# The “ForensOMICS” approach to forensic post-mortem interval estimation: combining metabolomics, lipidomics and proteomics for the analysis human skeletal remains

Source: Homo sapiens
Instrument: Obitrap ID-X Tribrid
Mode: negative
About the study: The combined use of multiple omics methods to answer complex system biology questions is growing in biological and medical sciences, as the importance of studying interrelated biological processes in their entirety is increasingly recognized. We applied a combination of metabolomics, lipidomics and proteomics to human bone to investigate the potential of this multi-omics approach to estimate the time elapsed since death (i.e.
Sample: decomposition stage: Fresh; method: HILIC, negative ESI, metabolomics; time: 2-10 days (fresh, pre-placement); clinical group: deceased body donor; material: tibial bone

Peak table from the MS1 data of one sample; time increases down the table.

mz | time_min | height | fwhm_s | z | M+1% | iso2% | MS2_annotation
979.555 | 7.45 | 2.6e5 | 6 | 1 | 51 | 15 |
715.569 | 7.45 | 2.1e5 | 5 | 1 | 38 | - |
804.573 | 7.46 | 9.2e5 | 6 | 1 | 48 | 12 |
905.551 | 7.46 | 1.9e5 | 5 | 1 | 48 | 17 |
519.403 | 7.51 | 5.2e5 | 5 | 1 | 34 | 6 |
473.398 | 7.51 | 2.6e5 | 5 | 1 | 38 | - |
509.375 | 7.52 | 1.9e5 | 5 | 1 | 38 | 36 |
801.610 | 7.55 | 9.1e5 | 6 | 1 | 47 | 13 | C43H85N2O6P [M+HCOO]-
827.625 | 7.56 | 4.7e5 | 7 | 1 | 52 | 13 | SM 40:3;O2, C45H87N2O6P [M+HCOO]-
735.575 | 7.59 | 2.7e5 | 5 | 1 | 55 | 16 |
951.622 | 7.59 | 2.2e5 | 6 | 1 | 64 | 20 |
1099.267 | 7.60 | 3.1e5 | 5 | 1 | 99 | 110 |
481.328 | 7.60 | 2.8e5 | 29 | 1 | 39 | 42 |
853.640 | 7.62 | 5.1e5 | 6 | 1 | 56 | 15 |
733.559 | 7.62 | 2.1e5 | 5 | 1 | 41 | - |
761.590 | 7.64 | 4.9e5 | 8 | 1 | 47 | - |
830.587 | 7.66 | 3.0e5 | 6 | 1 | 44 | 15 |
566.513 | 7.68 | 2.0e5 | 6 | 1 | 46 | - |
572.480 | 7.72 | 1.3e7 | 7 | 1 | 39 | 33 |
599.498 | 7.72 | 5.0e6 | 8 | 1 | 38 | 8 |
696.485 | 7.72 | 4.3e6 | 7 | 1 | 54 | 16 |
650.495 | 7.72 | 2.8e6 | 6 | 1 | 43 | 9 |
1109.989 | 7.72 | 1.5e6 | 6 | 1 | 84 | 63 |
536.502 | 7.72 | 6.5e5 | 5 | 1 | 34 | 7 |
648.485 | 7.72 | 2.3e5 | 7 | 1 | 48 | - |
626.534 | 7.72 | 2.2e5 | 5 | 1 | 41 | - |
634.471 | 7.72 | 2.2e5 | 6 | 1 | 46 | - |
595.485 | 7.72 | 1.8e5 | 7 | 1 | 40 | - |
582.508 | 7.73 | 7.7e7 | 5 | 1 | 39 | 8 | C35H68NO5-
1120.017 | 7.73 | 1.4e6 | 5 | 1 | 79 | 30 |
621.518 | 7.73 | 9.0e5 | 7 | 1 | 44 | 10 |
676.515 | 7.73 | 2.8e5 | 10 | 1 | 48 | 10 | C38H71NNaO7-
694.490 | 7.73 | 2.2e5 | 7 | 1 | 56 | - |
748.573 | 7.73 | 1.8e5 | 6 | 1 | 46 | - |
616.428 | 7.73 | 1.7e5 | 8 | 1 | 51 | 105 |
772.592 | 7.76 | 1.7e5 | 5 | - | - | - |
777.610 | 7.77 | 2.0e6 | 6 | 1 | 44 | 12 | C42H86N2O8P-
845.596 | 7.78 | 3.1e5 | 6 | 1 | 51 | - | C43H87N2NaO10P-
787.606 | 7.80 | 4.5e5 | 5 | 1 | 59 | - |
608.523 | 7.82 | 2.5e6 | 6 | 1 | 43 | 10 | C37H70NO5-
598.495 | 7.83 | 1.2e6 | 6 | - | - | - |
722.500 | 7.83 | 3.9e5 | 5 | 1 | 52 | 17 |
762.562 | 7.84 | 2.4e5 | 5 | - | - | - |
625.513 | 7.85 | 5.5e5 | 6 | 1 | 39 | 10 |
763.572 | 7.86 | 3.7e5 | 14 | - | - | - |
508.347 | 7.86 | 2.0e5 | 34 | - | - | - |
789.610 | 7.89 | 4.2e5 | 6 | 1 | 50 | 14 | SM 37:1;O2, C42H85N2O6P [M+HCOO]-
545.455 | 7.89 | 2.5e5 | 5 | 1 | 36 | 8 |
604.456 | 7.93 | 2.4e5 | 6 | 1 | 37 | 8 |
356.279 | 7.94 | 2.0e5 | 5 | 1 | 26 | - |
841.640 | 7.95 | 2.4e5 | 6 | 1 | 55 | 17 | C47H90N2O8P-
790.594 | 8.01 | 2.1e5 | 6 | 1 | 57 | 18 |
596.523 | 8.02 | 3.8e5 | 6 | 1 | 46 | - | C36H70NO5-
584.523 | 8.03 | 6.3e6 | 5 | 1 | 40 | 8 |
698.500 | 8.03 | 8.2e5 | 5 | 1 | 53 | 16 |
607.455 | 8.03 | 2.8e5 | 5 | - | - | - |
574.495 | 8.04 | 2.3e6 | 5 | 1 | 39 | 32 |
601.513 | 8.04 | 1.1e6 | 5 | 1 | 38 | 9 |
652.511 | 8.04 | 4.0e5 | 5 | 1 | 39 | 11 |
623.534 | 8.04 | 1.7e5 | 5 | 1 | 45 | - |
581.524 | 8.05 | 2.9e5 | 5 | 1 | 41 | 8 |
581.432 | 8.07 | 4.2e5 | 5 | 1 | 33 | 27 |
591.460 | 8.07 | 3.0e5 | 5 | 1 | 50 | 11 |
608.454 | 8.08 | 1.7e5 | 7 | 1 | 42 | - |
367.242 | 8.11 | 4.6e5 | 59 | - | - | - |
481.328 | 8.11 | 3.0e5 | 58 | 1 | 39 | - |
973.730 | 8.12 | 1.7e5 | 16 | 1 | 70 | - |
1173.285 | 8.14 | 2.3e5 | 5 | 1 | 110 | 107 |
596.523 | 8.16 | 2.4e6 | 5 | 1 | 43 | 9 | Cer 35:1;O2, C35H69NO3 [M+HCOO]-
586.494 | 8.16 | 1.4e6 | 5 | 1 | 39 | 34 |
613.513 | 8.16 | 5.8e5 | 6 | 1 | 42 | 10 |
710.500 | 8.18 | 3.9e5 | 5 | 1 | 57 | 17 |
559.344 | 8.18 | 2.5e5 | 59 | - | - | - |
514.891 | 8.19 | 2.1e5 | 48 | - | - | - |
584.523 | 8.22 | 5.4e5 | 5 | 1 | 41 | 9 |
574.495 | 8.22 | 2.5e5 | 5 | 1 | 32 | 34 |
806.587 | 8.23 | 4.0e5 | 5 | 1 | 47 | 14 | PC 34:0, C42H84NO8P [M+HCOO]-
563.339 | 8.23 | 2.2e5 | 5 | 1 | 46 | 14 |
898.631 | 8.26 | 2.2e5 | 5 | 1 | 35 | - |
803.625 | 8.30 | 4.9e6 | 6 | 1 | 50 | - | C44H88N2O8P-
763.606 | 8.30 | 8.7e5 | 5 | 1 | 52 | 15 |
871.612 | 8.30 | 8.2e5 | 6 | 1 | 52 | 16 | C45H89N2NaO10P-
832.603 | 8.30 | 3.0e5 | 5 | 1 | 47 | 12 |
939.599 | 8.30 | 2.6e5 | 5 | 1 | 55 | 22 |
809.612 | 8.30 | 1.8e5 | 5 | 1 | 53 | 21 | C47H85O10-
473.398 | 8.32 | 1.5e6 | 5 | 1 | 34 | 6 | C31H53O3-
855.656 | 8.33 | 8.9e6 | 6 | 1 | 54 | 16 | C47H91N2O6P [M+HCOO]-
923.643 | 8.33 | 1.5e6 | 6 | 1 | 55 | 19 |
991.630 | 8.33 | 4.5e5 | 6 | 1 | 59 | 21 |
845.628 | 8.33 | 2.9e5 | 5 | 1 | 59 | 38 |
985.613 | 8.33 | 2.0e5 | 5 | 1 | 57 | 17 |
1059.617 | 8.33 | 1.9e5 | 6 | 1 | 67 | 20 |
795.632 | 8.33 | 1.9e5 | 5 | 1 | 39 | 14 |
732.437 | 8.33 | 1.8e5 | 66 | - | - | - |
913.611 | 8.33 | 1.7e5 | 7 | 1 | 54 | 38 |
616.350 | 8.35 | 2.5e5 | 85 | - | - | - |
829.641 | 8.39 | 4.8e6 | 5 | 1 | 53 | 14 | C46H90N2O8P-
897.628 | 8.39 | 8.4e5 | 5 | 1 | 54 | 16 |
965.614 | 8.39 | 2.9e5 | 5 | 1 | 56 | 15 |
491.357 | 8.40 | 6.8e6 | 111 | 1 | 38 | 9 |
730.436 | 8.40 | 6.8e5 | 65 | 1 | 60 | - |
658.397 | 8.40 | 4.9e5 | 84 | 1 | 47 | - |
683.420 | 8.40 | 4.4e5 | 75 | - | - | - |
641.373 | 8.40 | 3.4e5 | 78 | 1 | 55 | 27 |
763.606 | 8.44 | 9.0e5 | 6 | 1 | 51 | 15 |
809.612 | 8.44 | 1.7e5 | 6 | 1 | 47 | - | C47H85O10-
598.539 | 8.45 | 1.9e5 | 6 | 1 | 41 | 12 |
789.622 | 8.48 | 1.4e6 | 6 | 1 | 56 | 13 | C48H85O8-
743.580 | 8.53 | 1.1e6 | 12 | 1 | 47 | 14 |
594.544 | 8.53 | 3.5e5 | 5 | 1 | 44 | 9 |
653.489 | 8.54 | 2.6e5 | 6 | 1 | 45 | 37 |
800.622 | 8.54 | 1.8e5 | 5 | 1 | 58 | 13 |
649.550 | 8.55 | 2.2e5 | 6 | 1 | 54 | 18 |
452.921 | 8.55 | 2.1e5 | 33 | 1 | 14 | - |
674.462 | 8.55 | 1.7e5 | 4 | 1 | 49 | 16 |
610.539 | 8.56 | 1.2e7 | 5 | 1 | 43 | 9 | C37H72NO5-
600.510 | 8.56 | 3.2e6 | 6 | 1 | 40 | 35 |
627.529 | 8.56 | 1.1e6 | 6 | 1 | 39 | 10 |
724.516 | 8.56 | 8.1e5 | 5 | 1 | 53 | 16 |
678.526 | 8.57 | 5.2e5 | 5 | 1 | 47 | 9 | C38H73NNaO7-
857.671 | 8.60 | 4.3e5 | 9 | 1 | 55 | 16 | SM 42:2;O2, C47H93N2O6P [M+HCOO]-
875.682 | 8.60 | 3.7e5 | 6 | 1 | 55 | - |
843.656 | 8.62 | 1.7e6 | 5 | 1 | 53 | 15 | C47H92N2O8P-
965.724 | 8.62 | 1.9e5 | 21 | 1 | 68 | - |
911.643 | 8.63 | 3.3e5 | 5 | 1 | 48 | 16 |
636.555 | 8.65 | 1.3e6 | 5 | 1 | 47 | 10 | C39H74NO5-
662.570 | 8.65 | 5.0e5 | 7 | 1 | 44 | 12 | C41H76NO5-
1178.773 | 8.65 | 4.7e5 | 5 | 1 | 63 | 26 | C61H112NO20-
923.715 | 8.65 | 2.1e5 | 9 | 1 | 57 | 23 |
626.526 | 8.66 | 4.8e5 | 6 | - | - | - |
653.545 | 8.66 | 2.4e5 | 6 | 1 | 53 | 14 |
652.542 | 8.66 | 1.9e5 | 9 | - | - | - |
817.641 | 8.68 | 1.4e6 | 5 | 1 | 48 | 14 | C45H90N2O8P-
949.730 | 8.68 | 4.8e5 | 16 | 1 | 63 | 25 |
632.487 | 8.68 | 3.2e5 | 5 | 1 | 39 | 13 |
885.628 | 8.68 | 2.4e5 | 5 | 1 | 51 | 17 |
356.279 | 8.68 | 2.1e5 | 5 | 1 | 28 | - |
991.740 | 8.68 | 1.7e5 | 20 | 1 | 74 | - |
1152.758 | 8.69 | 2.8e5 | 5 | 1 | 69 | 24 |
688.586 | 8.70 | 4.8e5 | 9 | 1 | 51 | 13 |
678.557 | 8.71 | 2.3e5 | 9 | 1 | 62 | 38 |
975.746 | 8.78 | 5.5e5 | 8 | 1 | 59 | 30 |
708.612 | 8.79 | 3.3e5 | 6 | 1 | 48 | 15 |
624.554 | 8.79 | 2.2e5 | 6 | 1 | 49 | - |
698.583 | 8.79 | 2.0e5 | 6 | - | - | - |
629.545 | 8.82 | 2.0e5 | 4 | 1 | 40 | - |
369.239 | 8.82 | 1.7e5 | 59 | - | - | - |
612.555 | 8.83 | 1.2e6 | 4 | 1 | 42 | 10 |
602.526 | 8.83 | 5.5e5 | 5 | 1 | 39 | 30 |
682.596 | 8.84 | 2.3e5 | 5 | 1 | 42 | 13 |
514.891 | 8.84 | 2.2e5 | 32 | - | - | - |
872.679 | 8.84 | 1.8e5 | 4 | 1 | 46 | 16 |
743.580 | 8.84 | 1.8e5 | 6 | 1 | 56 | 21 |
1084.708 | 8.85 | 2.4e5 | 5 | 1 | 62 | 23 | C56H103NNaO17-
1016.721 | 8.86 | 1.2e6 | 5 | 1 | 56 | 19 | C55H102NO15-
609.555 | 8.86 | 6.5e5 | 5 | 1 | 44 | 10 |
599.526 | 8.86 | 2.6e5 | 5 | 1 | 38 | 29 |
990.705 | 8.90 | 7.5e5 | 5 | 1 | 61 | 22 |
1058.692 | 8.91 | 1.8e5 | 5 | 1 | 63 | 23 |
614.526 | 8.92 | 1.7e5 | 4 | 1 | 39 | 42 |
624.554 | 8.94 | 5.9e5 | 5 | 1 | 43 | 9 | C38H74NO5-
1061.632 | 8.94 | 3.4e5 | 5 | 1 | 56 | 22 |
993.645 | 8.96 | 9.9e5 | 6 | 1 | 56 | 18 |
857.672 | 8.97 | 2.6e7 | 5 | 1 | 53 | 16 | C48H94N2O8P-
925.659 | 8.97 | 3.8e6 | 6 | 1 | 55 | 18 |
847.643 | 8.97 | 8.3e5 | 5 | 1 | 50 | 40 |
987.628 | 8.97 | 5.0e5 | 6 | 1 | 56 | 16 |
797.647 | 8.97 | 4.2e5 | 6 | 1 | 60 | 16 |
915.629 | 8.97 | 3.7e5 | 6 | 1 | 49 | 36 |
1055.615 | 8.97 | 2.7e5 | 6 | 1 | 55 | 20 |
773.485 | 8.98 | 3.8e5 | 74 | - | - | - |
676.586 | 8.98 | 3.2e5 | 6 | 1 | 41 | 15 |
831.657 | 9.02 | 1.7e7 | 6 | 1 | 53 | 15 |
743.580 | 9.02 | 4.7e5 | 6 | 1 | 56 | 19 |
774.484 | 9.02 | 1.9e5 | 32 | - | - | - |
899.643 | 9.03 | 2.6e6 | 6 | 1 | 52 | 15 |
967.630 | 9.03 | 6.9e5 | 6 | 1 | 48 | 19 |
821.628 | 9.03 | 6.0e5 | 5 | 1 | 50 | 40 |
961.613 | 9.03 | 3.4e5 | 6 | 1 | 59 | 19 |
771.631 | 9.03 | 3.1e5 | 6 | 1 | 49 | - |
889.614 | 9.03 | 2.4e5 | 5 | 1 | 58 | 42 |
769.620 | 9.03 | 2.4e5 | 5 | 1 | 47 | - |
1029.600 | 9.03 | 1.9e5 | 5 | 1 | 52 | 19 |
1035.617 | 9.04 | 2.3e5 | 6 | 1 | 53 | 21 |
883.687 | 9.04 | 2.1e5 | 5 | 1 | 56 | 21 |
791.638 | 9.05 | 1.9e5 | 5 | 1 | 47 | - |
951.746 | 9.12 | 8.5e5 | 6 | 1 | 60 | 23 |
405.266 | 9.13 | 4.2e5 | 11 | 1 | 26 | - |
683.525 | 9.13 | 1.7e5 | 4 | 1 | 38 | - |
978.765 | 9.14 | 7.1e5 | 14 | 1 | 35 | - |
772.483 | 9.14 | 6.5e5 | 68 | - | - | - |
807.623 | 9.14 | 3.7e5 | 24 | - | - | - |
967.739 | 9.14 | 3.4e5 | 17 | 1 | 67 | 26 |
665.534 | 9.14 | 3.0e5 | 4 | 1 | 57 | - |
655.505 | 9.15 | 4.1e5 | 5 | 1 | 45 | 35 |
993.756 | 9.15 | 3.4e5 | 17 | 1 | 80 | 25 |
684.423 | 9.15 | 2.8e5 | 70 | 1 | 42 | - |
709.541 | 9.15 | 2.2e5 | 8 | 1 | 48 | 18 |
867.652 | 9.16 | 1.7e5 | 5 | 1 | 57 | 16 |
854.669 | 9.17 | 1.1e6 | 5 | 1 | 56 | 18 | C49H92NO10-
871.687 | 9.17 | 3.9e5 | 5 | 1 | 58 | 19 | SM 43:2;O2, C48H95N2O6P [M+HCOO]-
922.656 | 9.17 | 1.9e5 | 5 | 1 | 50 | 24 | C50H93NNaO12-
844.639 | 9.18 | 2.4e5 | 6 | 1 | 43 | 40 |
927.674 | 9.20 | 2.6e5 | 6 | 1 | 66 | 19 | C49H97N2NaO10P-
859.687 | 9.21 | 1.5e6 | 6 | 1 | 54 | 16 |
828.654 | 9.22 | 1.2e6 | 5 | 1 | 51 | 16 |
818.625 | 9.22 | 2.4e5 | 5 | 1 | 58 | 40 |
1004.721 | 9.22 | 1.8e5 | 5 | 1 | 52 | 26 |
896.641 | 9.23 | 2.3e5 | 4 | 1 | 53 | 18 |
901.660 | 9.24 | 2.1e5 | 5 | 1 | 63 | 17 | C47H95N2NaO10P-
833.672 | 9.25 | 1.1e6 | 5 | 1 | 54 | 14 | SM 40:0;O2, C45H93N2O6P [M+HCOO]-
622.575 | 9.25 | 6.4e5 | 5 | 1 | 52 | 11 |
977.762 | 9.27 | 1.2e6 | 14 | - | - | - |
638.570 | 9.28 | 6.2e6 | 5 | 1 | 43 | 10 |
752.547 | 9.28 | 3.8e5 | 5 | - | - | - |
706.557 | 9.28 | 3.4e5 | 5 | 1 | 34 | 7 |
628.542 | 9.29 | 1.8e6 | 5 | 1 | 46 | 34 |
753.547 | 9.29 | 3.4e5 | 7 | 1 | 45 | - |
690.601 | 9.30 | 1.1e7 | 5 | 1 | 48 | 13 | C43H80NO5-
680.573 | 9.30 | 3.4e6 | 5 | 1 | 51 | 37 |
707.591 | 9.30 | 1.0e6 | 5 | 1 | 43 | 11 |
804.578 | 9.30 | 5.9e5 | 5 | 1 | 54 | 19 |
758.589 | 9.31 | 6.2e5 | 5 | 1 | 51 | 13 | C44H81NNaO7-
729.612 | 9.31 | 1.8e5 | 5 | 1 | 45 | 14 |
1180.788 | 9.32 | 3.0e5 | 5 | 1 | 73 | 33 | C61H114NO20-
674.606 | 9.32 | 2.2e5 | 6 | 1 | 52 | 9 |
664.586 | 9.35 | 5.6e6 | 5 | 1 | 42 | 11 | C41H78NO5-
845.671 | 9.35 | 4.0e6 | 5 | 1 | 50 | 15 | C46H93N2O6P [M+HCOO]-
654.557 | 9.35 | 1.7e6 | 6 | 1 | 51 | 35 |
913.659 | 9.35 | 7.6e5 | 5 | 1 | 50 | 14 | C48H95N2NaO10P-
732.573 | 9.35 | 3.3e5 | 5 | 1 | 54 | - | C42H79NNaO7-
778.562 | 9.35 | 3.2e5 | 5 | 1 | 53 | 24 |
981.646 | 9.35 | 2.7e5 | 5 | 1 | 37 | 14 |
514.891 | 9.44 | 2.3e5 | 31 | - | - | - |
527.445 | 9.45 | 1.6e7 | 5 | 1 | 39 | 8 | C35H59O3-
446.904 | 9.45 | 2.7e5 | 33 | - | - | - |
452.921 | 9.45 | 1.9e5 | 32 | 1 | 10 | - |
481.329 | 9.45 | 2.1e5 | 30 | - | - | - |
384.933 | 9.48 | 2.0e5 | 33 | - | - | - |
710.627 | 9.51 | 9.9e5 | 6 | 1 | 47 | 14 | C43H84NO6-
700.599 | 9.51 | 4.2e5 | 5 | 1 | 50 | 35 |
640.586 | 9.51 | 3.3e5 | 5 | 1 | 44 | 13 |
1086.724 | 9.51 | 3.0e5 | 6 | 1 | 62 | 26 | C56H105NNaO17-
1018.736 | 9.52 | 1.3e6 | 5 | 1 | 63 | 21 | C55H104NO15-
842.669 | 9.53 | 4.9e5 | 5 | 1 | 59 | 20 | C48H92NO10-
692.617 | 9.54 | 2.8e5 | 6 | 1 | 50 | - |
684.612 | 9.54 | 2.2e5 | 5 | 1 | 50 | 14 |
637.587 | 9.55 | 3.5e5 | 5 | 1 | 40 | 10 |
795.591 | 9.55 | 2.2e5 | 27 | 1 | 58 | 53 |
678.601 | 9.56 | 2.4e6 | 5 | 1 | 44 | 11 | C42H80NO5-
668.573 | 9.56 | 9.1e5 | 5 | 1 | 50 | 38 |
695.592 | 9.57 | 3.0e5 | 5 | 1 | 45 | 11 |
929.704 | 9.57 | 2.5e5 | 8 | 1 | 66 | - |
885.703 | 9.58 | 3.9e5 | 5 | 1 | 50 | 14 |
642.557 | 9.60 | 5.8e5 | 4 | 1 | 42 | 35 |
682.592 | 9.60 | 1.9e5 | 8 | 1 | 49 | - |
652.586 | 9.61 | 1.8e6 | 5 | 1 | 44 | 10 |
995.661 | 9.64 | 8.6e5 | 6 | - | - | - |
917.646 | 9.64 | 2.9e5 | 7 | - | - | - |
1057.632 | 9.64 | 2.6e5 | 6 | 1 | 49 | 19 |
859.687 | 9.65 | 1.8e7 | 6 | 1 | 54 | 16 |
927.675 | 9.65 | 2.9e6 | 6 | 1 | 56 | 17 | C49H97N2NaO10P-
849.659 | 9.65 | 6.9e5 | 6 | 1 | 53 | 40 |
989.644 | 9.65 | 4.1e5 | 6 | 1 | 59 | 19 |
799.662 | 9.65 | 3.0e5 | 6 | 1 | 66 | 20 |
955.720 | 9.65 | 2.7e5 | 17 | - | - | - |
996.665 | 9.67 | 4.5e5 | 6 | 1 | 39 | - |
1063.648 | 9.67 | 3.1e5 | 7 | 1 | 50 | - |
979.777 | 9.67 | 1.7e5 | 13 | 1 | 69 | 24 |
918.649 | 9.67 | 1.7e5 | 6 | 1 | 77 | - |
691.534 | 9.70 | 5.0e5 | 129 | - | - | - |
771.636 | 9.70 | 2.7e5 | 5 | 1 | 40 | 12 |
754.654 | 9.79 | 1.7e5 | 5 | 1 | 44 | - | C45H88NO7-
846.656 | 9.81 | 3.4e5 | 3 | 1 | 61 | 47 |
856.685 | 9.82 | 1.4e6 | 5 | 1 | 60 | 19 | C49H94NO10-
924.672 | 9.82 | 2.7e5 | 4 | 1 | 59 | 19 | C50H95NNaO12-
676.623 | 9.85 | 2.9e6 | 5 | 1 | 50 | 13 |
861.702 | 9.85 | 6.5e5 | 5 | 1 | 50 | 18 | SM 42:0;O2, C47H97N2O6P [M+HCOO]-
822.574 | 9.85 | 2.0e5 | 5 | 1 | 47 | - |
750.575 | 9.85 | 1.8e5 | 5 | 1 | 54 | 40 |
692.617 | 9.86 | 4.0e7 | 5 | 1 | 49 | 12 | C43H82NO5-
682.589 | 9.86 | 7.5e6 | 6 | 1 | 51 | 40 |
709.607 | 9.86 | 2.0e6 | 5 | 1 | 48 | 11 |
760.604 | 9.86 | 2.0e6 | 5 | 1 | 48 | 12 |
806.594 | 9.86 | 1.1e6 | 5 | 1 | 69 | 28 |
731.628 | 9.86 | 3.5e5 | 5 | 1 | 58 | 16 |
646.610 | 9.86 | 3.0e5 | 4 | 1 | 41 | 16 |
786.625 | 9.86 | 2.2e5 | 5 | 1 | 51 | 14 |
828.591 | 9.86 | 2.1e5 | 6 | 1 | 44 | 18 |
650.607 | 9.89 | 3.1e6 | 5 | 1 | 42 | 12 |
640.578 | 9.89 | 2.7e5 | 5 | 1 | 44 | 40 |
718.633 | 9.90 | 3.0e5 | 6 | 1 | 50 | 15 |
666.602 | 9.91 | 2.4e7 | 5 | 1 | 46 | 11 | C41H80NO5-
656.573 | 9.91 | 4.4e6 | 5 | 1 | 46 | 37 |
734.589 | 9.91 | 1.2e6 | 4 | 1 | 47 | 12 |
780.578 | 9.91 | 8.1e5 | 5 | 1 | 60 | 24 |
705.612 | 9.91 | 2.1e5 | 4 | 1 | 57 | - |
905.703 | 9.93 | 3.3e5 | 14 | 1 | 62 | - |
873.703 | 9.93 | 2.9e5 | 6 | 1 | 58 | 18 |
931.720 | 9.99 | 1.4e6 | 10 | 1 | 65 | - |
921.696 | 9.99 | 4.1e5 | 11 | 1 | 62 | 47 |
957.735 | 10.02 | 1.8e6 | 9 | 1 | 66 | - |
947.707 | 10.02 | 4.1e5 | 10 | 1 | 71 | 61 |
706.633 | 10.03 | 1.1e6 | 5 | 1 | 51 | 13 |
933.728 | 10.03 | 3.5e5 | 11 | - | - | - |
696.604 | 10.03 | 2.9e5 | 5 | - | - | - |
993.793 | 10.03 | 1.9e5 | 14 | 1 | 70 | 27 |
1019.809 | 10.04 | 2.6e5 | 15 | 1 | 79 | 31 |
695.636 | 10.06 | 6.8e5 | 6 | 1 | 27 | 6 |
684.603 | 10.07 | 3.5e5 | 5 | 1 | 51 | 39 |
668.617 | 10.11 | 1.0e6 | 5 | 1 | 46 | 12 | C41H82NO5-
658.589 | 10.11 | 2.9e5 | 4 | 1 | 41 | 35 |
712.643 | 10.14 | 4.6e5 | 5 | 1 | 49 | 15 | C42H85NO4 [M+HCOO]-
664.623 | 10.18 | 4.6e5 | 5 | 1 | 57 | 13 |
710.627 | 10.18 | 4.3e5 | 5 | 1 | 46 | - | C43H84NO6-
680.617 | 10.19 | 8.1e6 | 5 | 1 | 47 | 12 | C42H82NO5-
670.589 | 10.19 | 2.5e6 | 5 | 1 | 44 | 36 |
697.607 | 10.19 | 5.9e5 | 6 | 1 | 44 | 12 |
748.604 | 10.19 | 4.4e5 | 5 | 1 | 44 | 13 | C43H83NNaO7-
794.594 | 10.19 | 3.2e5 | 5 | - | - | - |
887.718 | 10.21 | 2.3e5 | 6 | 1 | 49 | 17 | SM 44:1;O2, C49H99N2O6P [M+HCOO]-
981.735 | 10.25 | 2.4e5 | 35 | - | - | - |
982.738 | 10.28 | 1.8e5 | 28 | - | - | - |
676.622 | 10.32 | 1.8e5 | 5 | 1 | 56 | - |
755.460 | 10.36 | 2.0e5 | 70 | - | - | - |
682.633 | 10.38 | 2.1e5 | 5 | 1 | 51 | 11 | C42H84NO5-
923.708 | 10.39 | 5.5e5 | 8 | 1 | 60 | 48 |
710.620 | 10.39 | 2.0e5 | 4 | - | - | - |
720.649 | 10.40 | 1.0e6 | 5 | 1 | 51 | 12 |
949.723 | 10.40 | 5.9e5 | 8 | 1 | 79 | 58 |
959.752 | 10.41 | 3.3e6 | 10 | 1 | 61 | 22 |
933.736 | 10.41 | 2.3e6 | 9 | 1 | 64 | 21 |
805.620 | 10.41 | 1.8e6 | 105 | 1 | 62 | - |
763.574 | 10.41 | 1.6e6 | 101 | 1 | 58 | 24 |
835.612 | 10.41 | 8.1e5 | 130 | 1 | 62 | 30 |
652.623 | 10.41 | 2.5e5 | 5 | 1 | 39 | 14 |
983.751 | 10.42 | 4.9e5 | 15 | 1 | 65 | - |
1009.766 | 10.42 | 1.7e5 | 12 | - | - | - |
678.639 | 10.43 | 4.9e6 | 5 | 1 | 47 | 12 |
668.610 | 10.43 | 2.4e5 | 6 | 1 | 37 | 28 |
824.591 | 10.45 | 2.1e5 | 5 | 1 | 66 | - |
694.633 | 10.46 | 4.2e7 | 5 | 1 | 49 | 12 | C43H84NO5-
684.605 | 10.46 | 5.5e6 | 6 | 1 | 47 | 35 |
762.620 | 10.46 | 1.8e6 | 5 | 1 | 50 | 13 | C44H85NNaO7-
711.623 | 10.46 | 1.3e6 | 6 | 1 | 44 | 12 |
808.611 | 10.46 | 9.4e5 | 6 | 1 | 60 | 23 |
807.623 | 10.46 | 5.2e5 | 105 | - | - | - |
733.644 | 10.46 | 3.3e5 | 5 | 1 | 34 | - |
648.626 | 10.46 | 2.9e5 | 5 | 1 | 53 | 14 |
830.608 | 10.46 | 1.8e5 | 5 | 1 | 49 | 23 |
752.591 | 10.46 | 1.7e5 | 6 | 1 | 46 | 35 |
677.549 | 10.53 | 2.6e5 | 5 | 1 | 46 | 17 |
943.756 | 10.54 | 1.8e5 | 9 | 1 | 57 | 22 |
907.716 | 10.55 | 2.3e5 | 20 | 1 | 61 | 43 |
708.648 | 10.60 | 1.0e6 | 11 | 1 | 48 | 14 | C43H85NO3 [M+HCOO]-
696.648 | 10.64 | 1.0e6 | 5 | 1 | 49 | 11 | Cer 42:0;O2, C42H85NO3 [M+HCOO]-
686.620 | 10.64 | 3.0e5 | 5 | 1 | 44 | 38 |
985.764 | 10.65 | 2.3e5 | 33 | - | - | - |
698.620 | 10.71 | 4.6e5 | 6 | 1 | 45 | 37 |
755.544 | 10.75 | 1.8e5 | 45 | - | - | - |
935.749 | 10.78 | 1.8e5 | 18 | 1 | 63 | - |
961.767 | 10.83 | 5.9e5 | 9 | 1 | 63 | 25 |
987.782 | 10.83 | 2.1e5 | 20 | - | - | - |
951.738 | 10.83 | 2.1e5 | 11 | 1 | 73 | 48 |
831.560 | 10.84 | 2.1e5 | 81 | 1 | 61 | 29 |
753.545 | 10.89 | 3.3e5 | 47 | 1 | 55 | - |
680.653 | 10.92 | 3.4e5 | 5 | 1 | 53 | 13 |
712.635 | 10.95 | 4.1e5 | 5 | 1 | 52 | 39 |
722.664 | 10.96 | 8.3e5 | 5 | 1 | 51 | 15 | C45H88NO5-
846.752 | 11.33 | 3.1e5 | 6 | 1 | 62 | - |
873.607 | 11.33 | 3.1e5 | 41 | 1 | 64 | 27 |
869.630 | 11.33 | 1.8e5 | 37 | 1 | 59 | 23 |
867.631 | 11.34 | 3.0e5 | 38 | - | - | - |
481.328 | 11.34 | 2.6e5 | 53 | - | - | - |
795.591 | 11.36 | 5.1e5 | 50 | 1 | 65 | 58 |
452.921 | 11.54 | 2.0e5 | 160 | - | - | - |
822.752 | 11.55 | 1.7e5 | 5 | 1 | 58 | 16 |
848.767 | 11.56 | 3.5e5 | 5 | 1 | 59 | 19 |
514.891 | 11.67 | 2.4e5 | 133 | - | - | - |
369.239 | 11.69 | 2.2e5 | 76 | - | - | - |
582.878 | 11.69 | 1.7e5 | 132 | 1 | 12 | - |
868.633 | 11.77 | 2.0e5 | 20 | - | - | - |
367.242 | 11.77 | 5.8e5 | 80 | - | - | - |
446.904 | 11.82 | 2.9e5 | 160 | - | - | - |
384.933 | 12.16 | 2.1e5 | 160 | - | - | - |
582.878 | 12.16 | 1.8e5 | 18 | - | - | - |
867.630 | 12.27 | 2.2e5 | 16 | 1 | 84 | - |
481.329 | 12.28 | 1.7e5 | 16 | - | - | - |
452.921 | 12.54 | 1.8e5 | 21 | - | - | - |
582.878 | 12.56 | 1.7e5 | 18 | 1 | 14 | - |
514.891 | 12.64 | 2.4e5 | 19 | - | - | - |
446.904 | 12.65 | 3.0e5 | 21 | - | - | - |
384.933 | 12.70 | 2.0e5 | 21 | - | - | - |
867.630 | 12.71 | 3.4e5 | 10 | 1 | 72 | 61 |
481.329 | 12.72 | 2.0e5 | 16 | 1 | 37 | 40 |
909.677 | 12.72 | 1.8e5 | 9 | 1 | 67 | 63 |
367.242 | 12.74 | 5.9e5 | 18 | 1 | 24 | 35 |
405.266 | 12.85 | 5.7e5 | 9 | 1 | 25 | 3 |
877.659 | 13.03 | 1.6e6 | 173 | 1 | 68 | 36 |
867.631 | 13.03 | 2.9e5 | 13 | 1 | 74 | - |
481.329 | 13.17 | 2.5e5 | 20 | 1 | 32 | - |
909.677 | 13.17 | 2.3e5 | 19 | 1 | 73 | 68 |
919.706 | 13.57 | 1.2e6 | 53 | 1 | 76 | 39 |
909.677 | 13.57 | 2.4e5 | 25 | 1 | 77 | - |
922.709 | 13.62 | 1.7e5 | 58 | - | - | - |
977.757 | 13.92 | 1.8e5 | 60 | 1 | 86 | - |
987.786 | 14.01 | 2.6e5 | 60 | - | - | - |
988.789 | 14.11 | 1.9e5 | 62 | - | - | - |
